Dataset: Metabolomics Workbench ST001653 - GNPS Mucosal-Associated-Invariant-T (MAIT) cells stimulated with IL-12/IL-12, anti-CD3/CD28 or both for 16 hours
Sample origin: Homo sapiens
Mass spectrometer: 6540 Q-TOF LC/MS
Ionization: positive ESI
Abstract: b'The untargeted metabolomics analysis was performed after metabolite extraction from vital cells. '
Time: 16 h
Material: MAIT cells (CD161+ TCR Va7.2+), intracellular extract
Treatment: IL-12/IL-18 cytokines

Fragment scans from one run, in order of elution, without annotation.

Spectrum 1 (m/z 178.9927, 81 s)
164.106:56
149.048:27
133.071:6
118.972:8
100.033:5
99.977:100
62.982:81

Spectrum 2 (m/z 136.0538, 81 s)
81.087:8
80.974:7
80.948:100
67.028:32

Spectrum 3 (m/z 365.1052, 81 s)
365.103:91
342.689:12
331.112:16
303.238:23
224.190:26
215.059:15
206.003:15
192.018:27
185.041:53
69.098:4
69.080:5
69.069:7
69.054:17
69.033:100

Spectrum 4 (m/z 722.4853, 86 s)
666.628:8
604.565:22
548.604:39
546.607:25
491.155:7
491.019:13
490.654:100
488.657:27
433.820:6
431.116:11
421.390:6
376.847:21
375.070:16
374.738:26
372.729:19
370.737:18
332.856:11
258.063:12
254.826:31
175.849:5
82.944:11
80.946:47

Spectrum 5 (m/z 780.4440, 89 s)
724.472:14
723.368:13
666.845:42
666.516:27
664.530:100
664.475:12
662.530:18
608.564:14
606.568:15
550.603:27
549.171:15
548.608:83
546.609:15
544.614:40
488.658:14
438.348:14
432.684:17
430.691:20
374.032:12
258.765:19
254.821:26
80.948:21

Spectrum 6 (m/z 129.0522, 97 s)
87.053:100
84.965:6
84.929:23
74.095:61
62.090:4

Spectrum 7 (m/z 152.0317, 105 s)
134.057:75
81.056:100
77.038:58
69.932:36

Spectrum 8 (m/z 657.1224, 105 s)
657.126:100
560.560:2
528.968:2
514.292:5
471.172:4
428.706:11
426.676:14
384.300:9
384.024:13
369.891:4
350.042:3
319.006:3
318.659:2
318.100:2
318.065:12
308.764:8
302.189:3
256.820:15
210.936:8
97.028:22

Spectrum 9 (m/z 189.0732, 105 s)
189.073:34
186.923:3
145.094:11
106.044:26
97.129:3
97.074:100
67.983:13

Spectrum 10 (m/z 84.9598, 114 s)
66.216:100

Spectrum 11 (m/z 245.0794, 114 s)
177.151:4
124.971:8
83.060:100
80.946:71
60.081:3

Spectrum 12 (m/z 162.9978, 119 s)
95.088:6
95.048:100
91.055:67
77.061:6
77.038:47
67.052:8
62.979:9
